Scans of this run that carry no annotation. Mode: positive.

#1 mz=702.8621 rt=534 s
158.963 : 50
173.078 : 13
197.973 : 17
211.036 : 16
226.951 : 100
241.172 : 13
241.957 : 12
249.221 : 16
250.152 : 12
260.003 : 16
265.960 : 20
283.255 : 14
299.015 : 16
313.144 : 13
317.190 : 19
322.769 : 14
347.212 : 13
358.239 : 16
361.127 : 15
362.944 : 16
377.191 : 16
403.942 : 13
406.952 : 20
473.222 : 13
478.258 : 17
503.332 : 14
514.814 : 13
573.354 : 13
590.373 : 15
594.496 : 15
617.474 : 14
658.404 : 17
659.421 : 13
664.459 : 14
689.465 : 13
700.409 : 16

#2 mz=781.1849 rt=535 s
107.071 : 23
107.969 : 16
122.095 : 84
137.113 : 17
184.975 : 15
225.068 : 17
226.947 : 26
236.092 : 14
243.166 : 14
243.937 : 15
257.931 : 18
265.961 : 16
300.060 : 16
305.225 : 15
312.930 : 14
320.852 : 16
357.095 : 15
362.929 : 14
383.140 : 18
428.082 : 15
431.077 : 15
434.290 : 21
437.872 : 15
498.143 : 16
603.019 : 14
663.459 : 15
705.931 : 17
752.862 : 15
777.571 : 16
778.298 : 15
778.586 : 23
779.065 : 14
779.149 : 20
779.511 : 31
779.560 : 35
781.192 : 100

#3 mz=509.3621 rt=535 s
123.115 : 27
129.993 : 33
150.126 : 20
151.963 : 15
170.995 : 20
173.026 : 21
208.114 : 29
226.947 : 32
236.983 : 18
242.844 : 22
261.797 : 26
274.798 : 26
277.109 : 20
282.315 : 15
311.291 : 27
319.153 : 31
336.807 : 18
359.000 : 17
371.160 : 23
371.168 : 33
391.326 : 17
403.299 : 17
408.789 : 14
411.316 : 21
462.242 : 30
463.286 : 17
467.352 : 21
469.327 : 38
470.337 : 21
471.099 : 19
471.228 : 27
493.711 : 16
506.327 : 29
507.318 : 24
507.370 : 18
509.365 : 100

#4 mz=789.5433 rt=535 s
122.095 : 22
123.095 : 21
124.086 : 20
124.103 : 22
130.158 : 28
158.964 : 54
165.056 : 25
180.940 : 21
189.083 : 20
197.984 : 19
207.107 : 25
221.087 : 24
226.951 : 20
233.081 : 31
242.926 : 24
243.865 : 26
261.086 : 26
279.085 : 61
280.100 : 27
309.972 : 20
320.862 : 22
330.843 : 21
537.928 : 25
552.338 : 30
617.420 : 31
677.424 : 20
679.456 : 26
705.508 : 23
727.537 : 22
729.532 : 38
730.543 : 20
767.977 : 23
781.177 : 23
786.030 : 23
787.638 : 23
789.546 : 100

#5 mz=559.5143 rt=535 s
96.087 : 25
103.039 : 26
104.998 : 16
123.117 : 15
127.032 : 18
143.011 : 16
158.964 : 18
183.101 : 18
218.918 : 16
221.176 : 18
222.110 : 15
243.946 : 22
270.276 : 18
281.295 : 17
282.278 : 18
283.265 : 17
287.202 : 16
291.896 : 19
311.287 : 14
323.130 : 18
357.140 : 27
381.160 : 22
417.381 : 17
434.136 : 17
452.207 : 17
477.362 : 16
510.835 : 18
513.375 : 14
515.244 : 26
536.632 : 22
540.502 : 14
542.508 : 30
556.852 : 15
557.373 : 17
557.438 : 20
559.516 : 100

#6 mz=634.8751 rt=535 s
142.942 : 28
149.100 : 29
153.052 : 25
158.965 : 81
159.969 : 29
163.098 : 26
171.985 : 24
184.889 : 28
194.069 : 33
220.762 : 33
226.953 : 100
227.955 : 26
252.880 : 28
265.955 : 28
270.984 : 35
283.258 : 28
310.351 : 26
311.298 : 33
355.277 : 27
365.124 : 36
399.956 : 27
430.907 : 27
477.214 : 30
486.270 : 29
499.364 : 25
503.399 : 33
526.874 : 43
565.424 : 60
566.427 : 36
589.354 : 25
597.276 : 26
598.400 : 38
631.427 : 41
631.940 : 29
632.371 : 25
632.433 : 41

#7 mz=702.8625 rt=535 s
107.963 : 15
108.923 : 15
132.987 : 16
145.089 : 14
158.963 : 39
172.924 : 17
173.076 : 14
184.889 : 13
216.930 : 18
218.932 : 20
224.975 : 17
226.951 : 100
241.116 : 13
265.092 : 17
265.970 : 14
294.954 : 16
302.096 : 14
306.973 : 12
325.198 : 16
414.219 : 12
420.895 : 14
430.913 : 15
433.228 : 12
443.865 : 15
457.142 : 17
521.302 : 12
525.035 : 14
565.427 : 20
574.408 : 17
587.370 : 16
635.357 : 17
642.425 : 22
661.400 : 12
684.390 : 14
696.024 : 15
700.484 : 28

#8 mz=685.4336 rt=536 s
153.055 : 3
158.965 : 2
215.991 : 2
217.110 : 2
226.954 : 3
237.152 : 3
243.943 : 2
245.079 : 2
249.068 : 2
258.155 : 3
297.284 : 3
298.273 : 2
321.976 : 2
327.233 : 3
335.293 : 2
359.042 : 4
383.128 : 3
384.727 : 3
388.979 : 2
420.873 : 2
458.769 : 2
463.398 : 3
487.223 : 2
515.375 : 2
524.310 : 2
528.259 : 2
563.097 : 3
579.763 : 2
637.762 : 2
644.005 : 2
655.542 : 3
670.414 : 3
681.893 : 2
683.427 : 3
683.492 : 3
685.438 : 100

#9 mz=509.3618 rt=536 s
107.967 : 16
116.053 : 13
158.964 : 18
160.042 : 23
173.068 : 21
178.071 : 25
184.978 : 15
221.215 : 13
227.983 : 14
248.239 : 16
275.950 : 18
287.143 : 15
314.830 : 24
369.140 : 15
371.165 : 40
372.175 : 15
398.234 : 15
421.232 : 9
443.207 : 16
444.436 : 7
446.544 : 13
453.261 : 13
472.374 : 12
482.175 : 5
486.700 : 13
493.313 : 22
496.510 : 17
506.315 : 23
506.348 : 16
507.171 : 8
507.215 : 11
507.337 : 28
509.367 : 100

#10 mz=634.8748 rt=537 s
128.958 : 29
153.084 : 25
156.947 : 34
158.963 : 25
169.121 : 31
199.086 : 27
209.114 : 27
226.953 : 100
227.956 : 24
265.957 : 27
283.270 : 34
284.274 : 27
297.980 : 29
310.319 : 39
311.294 : 46
329.176 : 25
330.239 : 38
360.915 : 26
366.179 : 28
369.220 : 30
377.233 : 28
379.328 : 25
383.179 : 27
417.202 : 29
429.269 : 32
510.520 : 30
547.391 : 27
565.448 : 53
570.252 : 26
600.373 : 27
619.543 : 30
627.620 : 29
631.423 : 30
631.580 : 49
632.346 : 32
633.343 : 25

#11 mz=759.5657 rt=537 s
113.060 : 12
158.961 : 19
162.999 : 12
165.061 : 12
210.042 : 12
216.933 : 14
226.948 : 31
226.977 : 16
265.958 : 20
286.908 : 13
302.861 : 15
317.211 : 14
354.898 : 13
381.303 : 15
431.321 : 12
435.257 : 13
447.912 : 12
459.136 : 15
467.202 : 12
532.876 : 13
535.340 : 21
536.332 : 15
584.416 : 12
586.309 : 13
593.410 : 15
624.656 : 14
627.889 : 14
646.427 : 14
647.450 : 22
647.497 : 13
648.432 : 13
650.253 : 16
673.706 : 14
685.447 : 14
757.547 : 74
759.574 : 100

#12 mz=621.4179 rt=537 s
129.982 : 22
155.048 : 18
158.962 : 20
184.889 : 17
225.971 : 19
226.950 : 32
230.934 : 17
231.079 : 18
240.960 : 15
242.969 : 16
265.959 : 42
269.070 : 15
283.275 : 18
298.905 : 18
306.209 : 20
309.338 : 16
315.940 : 19
324.294 : 24
329.194 : 18
340.354 : 46
381.237 : 23
411.199 : 17
416.873 : 21
457.917 : 18
518.171 : 20
546.865 : 17
571.688 : 17
577.342 : 17
583.387 : 20
585.890 : 22
618.406 : 22
619.298 : 17
619.403 : 39
619.435 : 34
619.563 : 27
621.418 : 100

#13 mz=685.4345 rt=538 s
107.961 : 5
158.962 : 4
226.944 : 7
226.951 : 7
239.090 : 5
262.151 : 4
265.965 : 4
286.110 : 4
289.097 : 4
297.262 : 4
317.165 : 4
349.270 : 3
351.744 : 6
386.185 : 3
387.297 : 6
402.208 : 4
481.236 : 4
504.360 : 4
529.207 : 4
535.558 : 4
565.816 : 4
575.434 : 4
577.390 : 4
601.700 : 4
607.392 : 4
609.434 : 4
620.534 : 4
650.385 : 4
651.467 : 5
664.193 : 3
674.879 : 3
683.418 : 6
683.512 : 4
683.568 : 4
683.618 : 4
685.436 : 100

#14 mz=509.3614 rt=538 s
96.881 : 21
99.042 : 22
127.039 : 18
128.955 : 16
169.984 : 23
172.134 : 18
177.129 : 16
211.151 : 14
223.110 : 22
224.829 : 15
225.137 : 22
238.177 : 15
297.139 : 26
323.202 : 20
329.165 : 20
334.812 : 14
341.157 : 13
341.344 : 12
342.264 : 12
347.331 : 16
363.449 : 13
371.162 : 17
372.163 : 15
373.151 : 15
381.245 : 22
400.410 : 13
421.216 : 27
448.300 : 15
501.846 : 11
505.308 : 15
506.329 : 19
507.308 : 15
507.368 : 24
507.543 : 11
509.364 : 100

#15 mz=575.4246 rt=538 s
156.985 : 26
158.969 : 21
161.068 : 30
164.916 : 30
170.826 : 25
175.957 : 23
185.889 : 28
188.123 : 21
195.007 : 25
216.940 : 28
263.045 : 35
265.183 : 22
326.243 : 35
333.171 : 28
352.181 : 34
371.165 : 60
388.194 : 27
402.160 : 28
409.135 : 22
409.162 : 21
419.221 : 26
431.193 : 23
463.298 : 100
465.319 : 21
467.077 : 23
509.363 : 24
509.401 : 28
534.329 : 26
540.368 : 21
542.272 : 21
571.008 : 28
573.393 : 26
573.428 : 86
573.502 : 21
573.846 : 32
575.419 : 71

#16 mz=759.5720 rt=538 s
95.067 : 11
108.079 : 12
129.986 : 27
158.961 : 22
158.977 : 14
182.961 : 13
218.918 : 11
226.954 : 27
232.901 : 11
265.945 : 11
265.978 : 11
268.972 : 13
274.174 : 12
278.150 : 13
281.060 : 12
286.009 : 12
295.149 : 12
311.273 : 12
336.953 : 12
341.017 : 12
355.074 : 12
397.214 : 14
411.171 : 12
423.189 : 11
429.339 : 12
466.333 : 17
535.332 : 32
647.448 : 17
677.141 : 15
689.508 : 12
715.395 : 14
757.494 : 12
757.508 : 23
757.538 : 24
757.802 : 16
759.577 : 100

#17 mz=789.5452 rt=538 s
122.092 : 18
130.156 : 51
189.091 : 34
207.094 : 17
215.895 : 18
220.074 : 20
221.976 : 17
226.954 : 54
233.081 : 18
242.943 : 18
244.108 : 20
249.156 : 21
250.182 : 19
251.088 : 19
259.144 : 19
261.077 : 31
265.961 : 29
279.088 : 26
280.092 : 18
321.890 : 19
345.146 : 18
392.985 : 20
413.216 : 18
506.258 : 19
575.372 : 17
617.405 : 30
659.048 : 17
729.507 : 24
729.543 : 26
730.545 : 27
753.364 : 17
785.009 : 19
786.048 : 40
786.569 : 18
787.052 : 17
789.551 : 100

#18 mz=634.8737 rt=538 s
99.971 : 18
125.095 : 20
158.964 : 96
209.080 : 23
211.997 : 23
221.908 : 24
223.143 : 26
226.952 : 100
227.959 : 22
237.974 : 19
243.938 : 22
283.131 : 25
283.253 : 36
295.946 : 25
307.130 : 30
309.275 : 19
315.088 : 19
327.305 : 20
358.160 : 25
362.945 : 34
375.974 : 23
383.163 : 18
481.423 : 20
496.430 : 23
523.485 : 23
528.461 : 17
567.439 : 31
569.311 : 27
584.893 : 20
598.429 : 22
600.125 : 20
631.462 : 24
631.560 : 19
632.586 : 20
633.046 : 22
633.337 : 20

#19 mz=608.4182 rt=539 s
135.017 : 8
171.060 : 7
184.892 : 6
200.951 : 8
226.949 : 10
239.090 : 7
240.962 : 10
255.155 : 6
265.964 : 6
273.302 : 6
300.021 : 6
301.028 : 13
311.938 : 6
333.070 : 9
335.065 : 6
354.407 : 6
357.144 : 6
371.175 : 6
417.040 : 6
418.435 : 8
433.237 : 6
467.194 : 8
476.359 : 7
478.198 : 6
487.738 : 6
513.894 : 6
525.227 : 7
537.407 : 6
564.256 : 6
565.259 : 9
576.381 : 6
605.427 : 21
606.211 : 6
606.403 : 18
606.476 : 6
608.421 : 100

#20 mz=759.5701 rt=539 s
129.986 : 28
158.961 : 13
186.992 : 14
207.039 : 14
216.820 : 14
216.927 : 14
226.953 : 17
227.040 : 13
232.932 : 14
240.125 : 18
269.956 : 15
273.131 : 14
281.067 : 13
305.110 : 21
317.925 : 13
320.906 : 13
329.233 : 13
342.294 : 20
344.995 : 17
362.930 : 15
371.162 : 15
410.849 : 16
423.217 : 14
424.210 : 19
430.925 : 17
469.412 : 13
517.311 : 21
535.304 : 13
540.355 : 14
563.386 : 19
569.454 : 15
647.453 : 19
648.461 : 18
649.478 : 13
757.537 : 15
759.572 : 100

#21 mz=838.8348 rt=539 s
115.075 : 14
135.003 : 12
135.890 : 11
136.111 : 12
158.965 : 23
159.964 : 12
173.102 : 14
184.016 : 12
190.223 : 21
218.927 : 13
223.054 : 13
226.954 : 100
227.959 : 11
261.041 : 13
265.960 : 13
283.259 : 14
294.940 : 35
299.956 : 15
362.924 : 64
363.925 : 14
365.041 : 18
430.914 : 26
460.891 : 12
498.875 : 12
510.795 : 12
525.259 : 11
575.149 : 14
589.166 : 14
592.412 : 12
613.323 : 13
654.402 : 16
690.884 : 13
746.444 : 12
755.968 : 14
766.688 : 12
824.937 : 12

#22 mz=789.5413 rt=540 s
122.095 : 43
124.091 : 41
129.989 : 42
130.161 : 37
147.048 : 45
147.127 : 52
158.965 : 71
162.060 : 41
163.075 : 46
204.103 : 38
216.076 : 39
226.953 : 89
235.124 : 61
279.089 : 100
287.971 : 39
297.118 : 54
325.180 : 45
327.251 : 38
365.205 : 47
380.224 : 39
388.944 : 52
418.875 : 39
430.909 : 39
505.289 : 49
506.275 : 49
565.315 : 51
617.341 : 41
618.400 : 40
721.372 : 44
729.517 : 55
746.156 : 42
785.554 : 47
786.055 : 58
786.563 : 46
787.548 : 41
787.583 : 62

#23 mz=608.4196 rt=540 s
105.087 : 4
106.954 : 4
119.938 : 4
129.988 : 4
191.148 : 3
192.144 : 4
197.972 : 4
203.903 : 4
222.977 : 4
233.041 : 4
239.918 : 5
240.957 : 5
242.930 : 3
252.880 : 3
255.233 : 5
271.072 : 3
282.278 : 5
283.043 : 3
283.254 : 4
301.020 : 8
306.854 : 4
311.294 : 4
315.781 : 4
316.064 : 4
317.059 : 14
333.084 : 4
334.068 : 4
335.068 : 12
385.126 : 4
439.953 : 4
475.945 : 4
522.224 : 5
564.271 : 4
566.277 : 4
605.439 : 6
608.422 : 100

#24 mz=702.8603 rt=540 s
103.980 : 11
106.952 : 11
122.100 : 38
139.983 : 14
155.887 : 12
158.964 : 50
160.960 : 15
184.883 : 12
205.084 : 12
226.952 : 100
227.962 : 15
228.960 : 14
230.922 : 22
240.958 : 13
265.974 : 14
280.828 : 11
304.152 : 16
326.315 : 13
343.964 : 17
350.163 : 12
362.921 : 20
366.906 : 12
409.260 : 16
415.509 : 12
430.925 : 14
431.941 : 13
456.827 : 13
502.350 : 12
565.447 : 13
608.427 : 12
631.405 : 13
654.727 : 13
678.908 : 14
699.441 : 13
700.358 : 15
700.979 : 18

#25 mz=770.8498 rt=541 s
108.078 : 31
109.083 : 12
147.120 : 13
158.965 : 29
159.966 : 11
182.195 : 17
185.108 : 11
188.112 : 15
189.140 : 12
197.802 : 11
208.901 : 11
226.953 : 100
227.202 : 17
252.975 : 12
253.894 : 15
289.104 : 12
295.948 : 15
362.926 : 26
363.962 : 15
364.917 : 16
397.825 : 12
419.237 : 14
430.907 : 11
432.884 : 12
440.162 : 12
473.078 : 15
483.272 : 12
512.667 : 18
539.383 : 15
693.375 : 15
709.372 : 11
711.616 : 12
727.494 : 12
735.963 : 15
741.042 : 12
767.503 : 13

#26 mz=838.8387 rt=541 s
134.100 : 16
158.963 : 28
175.077 : 19
177.142 : 17
185.195 : 18
190.097 : 14
214.147 : 16
215.123 : 16
226.950 : 100
227.955 : 20
235.093 : 15
250.168 : 15
257.158 : 19
265.959 : 22
284.278 : 17
293.210 : 17
311.282 : 14
322.094 : 17
329.256 : 17
360.321 : 17
362.930 : 67
363.115 : 15
392.133 : 19
430.119 : 16
430.800 : 18
430.916 : 25
452.041 : 18
488.269 : 17
557.998 : 16
581.442 : 16
585.446 : 20
653.632 : 17
755.458 : 14
835.177 : 15
835.598 : 14
837.087 : 21

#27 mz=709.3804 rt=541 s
107.024 : 20
107.076 : 21
120.995 : 15
122.096 : 100
122.125 : 17
123.103 : 35
131.100 : 16
149.094 : 14
158.957 : 24
203.134 : 15
207.096 : 14
221.976 : 16
226.954 : 38
252.102 : 16
265.969 : 14
267.115 : 16
280.155 : 15
283.192 : 15
283.349 : 16
315.084 : 17
346.163 : 17
348.162 : 16
351.020 : 14
371.157 : 21
385.868 : 18
418.247 : 23
419.245 : 16
419.298 : 15
459.016 : 19
585.509 : 15
625.423 : 17
705.957 : 17
706.508 : 17
706.544 : 16
707.535 : 16
707.582 : 17

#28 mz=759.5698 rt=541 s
129.990 : 18
133.990 : 22
158.960 : 35
159.969 : 25
167.039 : 21
172.108 : 26
175.118 : 21
176.140 : 20
196.988 : 19
197.972 : 20
216.923 : 20
218.920 : 27
226.949 : 53
230.750 : 18
253.133 : 26
265.960 : 56
303.149 : 19
312.845 : 29
363.024 : 19
386.204 : 21
408.210 : 18
420.873 : 19
423.198 : 20
434.207 : 22
507.202 : 22
522.902 : 20
535.337 : 32
547.102 : 19
584.883 : 20
647.444 : 54
648.445 : 20
728.815 : 19
747.307 : 20
757.007 : 25
757.536 : 21
759.570 : 100

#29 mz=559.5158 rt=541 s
123.117 : 54
142.928 : 73
146.869 : 63
156.143 : 70
160.105 : 54
184.981 : 51
191.064 : 46
216.930 : 73
217.113 : 58
226.947 : 100
227.949 : 58
251.057 : 81
253.840 : 49
269.266 : 64
281.302 : 45
282.278 : 49
284.899 : 70
289.158 : 64
294.202 : 39
311.228 : 45
317.048 : 39
329.205 : 40
390.212 : 64
398.194 : 93
423.220 : 67
466.264 : 57
493.317 : 49
514.367 : 46
519.953 : 40
531.659 : 46
551.669 : 45
557.387 : 70

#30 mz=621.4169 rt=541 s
107.971 : 13
117.073 : 17
129.990 : 16
132.987 : 15
158.963 : 16
191.141 : 16
199.963 : 16
213.111 : 13
226.956 : 13
239.173 : 16
240.959 : 37
257.209 : 13
284.909 : 13
285.312 : 15
310.333 : 15
311.287 : 13
312.289 : 15
315.060 : 12
317.047 : 13
333.070 : 16
333.109 : 14
334.069 : 16
335.078 : 14
340.362 : 14
352.835 : 13
388.861 : 12
400.908 : 14
403.286 : 17
420.832 : 17
521.215 : 13
553.653 : 15
607.617 : 13
618.756 : 15
619.428 : 16
619.642 : 12
621.419 : 100

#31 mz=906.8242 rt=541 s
106.950 : 11
128.955 : 13
149.048 : 13
158.964 : 29
209.022 : 12
218.064 : 10
226.951 : 100
247.124 : 10
247.772 : 10
257.120 : 10
274.253 : 12
275.131 : 14
294.948 : 20
295.022 : 12
303.131 : 14
325.022 : 14
349.143 : 10
361.819 : 11
362.930 : 32
383.097 : 12
391.326 : 10
400.920 : 16
429.095 : 12
430.915 : 18
446.872 : 10
543.472 : 11
566.465 : 12
583.440 : 12
596.774 : 10
634.865 : 10
644.364 : 10
692.856 : 13
770.743 : 11
810.791 : 13
902.597 : 11
903.578 : 10

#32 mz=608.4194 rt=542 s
129.987 : 4
135.002 : 3
135.074 : 2
158.964 : 3
177.134 : 2
185.932 : 3
198.107 : 2
203.079 : 3
226.955 : 3
237.104 : 4
240.959 : 4
241.963 : 2
243.042 : 3
254.236 : 2
255.229 : 2
266.994 : 2
279.005 : 2
281.055 : 2
283.268 : 7
301.025 : 6
302.016 : 3
316.058 : 2
317.057 : 13
329.240 : 3
333.067 : 4
334.069 : 5
335.072 : 9
336.069 : 5
385.687 : 3
409.779 : 2
470.381 : 3
490.910 : 3
565.267 : 4
605.413 : 5
606.421 : 3
608.421 : 100

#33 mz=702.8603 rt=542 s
103.875 : 14
116.110 : 16
122.096 : 24
128.951 : 12
135.000 : 14
158.965 : 50
159.976 : 26
160.972 : 14
170.987 : 12
184.888 : 14
199.777 : 17
205.081 : 12
217.104 : 15
226.950 : 100
227.955 : 23
242.964 : 13
263.125 : 16
265.957 : 16
268.098 : 15
281.325 : 15
286.150 : 19
301.211 : 18
304.150 : 13
306.122 : 13
320.854 : 17
343.107 : 18
357.150 : 15
362.917 : 13
384.274 : 13
424.186 : 13
429.144 : 13
430.901 : 18
620.394 : 18
628.232 : 16
644.378 : 14
700.904 : 16

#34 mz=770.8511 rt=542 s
97.937 : 9
106.970 : 10
108.081 : 9
113.933 : 12
116.955 : 9
128.948 : 11
129.988 : 10
139.049 : 10
144.996 : 9
158.964 : 56
164.987 : 9
184.891 : 10
185.156 : 10
186.128 : 10
189.151 : 12
190.162 : 10
203.062 : 10
224.820 : 9
226.952 : 100
285.285 : 12
289.098 : 11
294.945 : 22
312.872 : 10
362.065 : 9
362.931 : 47
366.902 : 10
371.875 : 9
402.846 : 10
430.894 : 11
430.937 : 11
451.880 : 10
470.325 : 10
605.131 : 9
634.122 : 9
728.003 : 10
744.414 : 9

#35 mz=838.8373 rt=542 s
115.034 : 16
158.965 : 65
173.077 : 13
176.137 : 17
195.090 : 16
226.952 : 100
228.090 : 14
230.200 : 13
243.933 : 16
258.279 : 19
259.909 : 14
262.083 : 15
265.956 : 17
280.798 : 16
294.945 : 22
296.942 : 16
311.290 : 18
311.940 : 14
343.140 : 20
353.152 : 15
362.929 : 26
363.930 : 14
364.815 : 20
388.852 : 16
430.910 : 22
434.898 : 14
470.338 : 15
497.037 : 15
592.706 : 17
600.381 : 19
617.408 : 16
624.401 : 15
668.301 : 14
703.794 : 15
754.773 : 14
836.890 : 16

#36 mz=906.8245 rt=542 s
120.995 : 13
121.071 : 13
130.824 : 15
143.049 : 14
159.966 : 16
191.914 : 15
193.958 : 15
221.134 : 14
226.953 : 100
227.099 : 13
227.958 : 28
241.128 : 13
242.926 : 13
256.019 : 13
274.114 : 12
285.114 : 16
286.988 : 13
335.051 : 15
352.879 : 12
357.177 : 14
360.869 : 12
362.927 : 45
388.173 : 17
406.197 : 15
430.911 : 50
432.925 : 13
435.106 : 15
469.902 : 13
474.187 : 13
537.899 : 13
591.868 : 16
592.352 : 17
713.097 : 15
733.474 : 13
846.487 : 13
898.039 : 12

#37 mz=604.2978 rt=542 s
109.995 : 20
128.955 : 19
129.989 : 16
158.089 : 17
158.965 : 29
197.203 : 18
215.124 : 16
226.946 : 16
238.098 : 17
238.115 : 16
251.085 : 18
271.086 : 28
299.026 : 54
315.057 : 76
316.065 : 28
317.053 : 36
323.205 : 16
333.068 : 100
335.064 : 28
337.274 : 18
350.170 : 18
352.857 : 20
371.460 : 16
394.378 : 20
505.188 : 20
506.211 : 17
519.829 : 17
522.211 : 28
563.276 : 66
564.235 : 16
564.278 : 20
565.268 : 27
565.346 : 20
566.276 : 18
568.213 : 17
602.463 : 16

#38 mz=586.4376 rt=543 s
111.119 : 28
135.000 : 30
158.959 : 72
170.037 : 30
175.958 : 35
182.888 : 33
221.119 : 26
226.104 : 25
226.942 : 25
226.966 : 28
231.118 : 29
243.938 : 53
250.072 : 33
306.125 : 31
310.318 : 26
320.854 : 31
332.198 : 29
342.215 : 35
351.240 : 27
355.126 : 31
362.187 : 100
363.193 : 60
364.196 : 26
373.242 : 33
385.172 : 43
418.246 : 55
418.283 : 34
474.314 : 95
475.332 : 60
530.343 : 34
530.420 : 26
531.387 : 30
571.924 : 44
583.001 : 26
584.441 : 26
584.598 : 31

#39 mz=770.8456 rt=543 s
111.119 : 11
111.991 : 11
121.918 : 9
147.117 : 9
158.896 : 10
158.964 : 23
178.065 : 10
182.184 : 11
216.922 : 9
226.951 : 100
227.949 : 9
228.957 : 8
230.913 : 9
243.930 : 11
243.955 : 9
265.030 : 12
265.971 : 12
292.974 : 10
309.993 : 9
357.141 : 9
362.925 : 16
364.987 : 10
430.921 : 19
431.920 : 8
434.260 : 12
453.184 : 9
473.065 : 9
496.310 : 10
500.861 : 8
569.310 : 10
599.378 : 9
671.960 : 9
756.766 : 9
759.999 : 11
767.514 : 8
768.368 : 10

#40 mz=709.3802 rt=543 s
102.007 : 10
107.075 : 9
108.073 : 9
122.096 : 100
122.931 : 9
146.823 : 8
147.995 : 9
158.959 : 22
175.949 : 8
188.044 : 8
226.953 : 26
228.960 : 8
244.916 : 9
306.930 : 8
319.221 : 8
362.931 : 15
381.113 : 12
381.303 : 11
387.213 : 8
404.222 : 9
419.257 : 9
430.914 : 10
439.187 : 10
454.274 : 10
475.326 : 8
489.205 : 9
531.388 : 12
610.406 : 9
693.345 : 10
705.581 : 9
706.374 : 9
706.411 : 9
706.494 : 12
706.602 : 9
707.484 : 15
709.385 : 20

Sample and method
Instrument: maXis
Method: Bruker maXis qTOF, positive ESI, C18 reversed phase LC-MS/MS
Run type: standard
Material: natural product library compound MLS000736760
Dataset: NIH Natural Products Library
Accession: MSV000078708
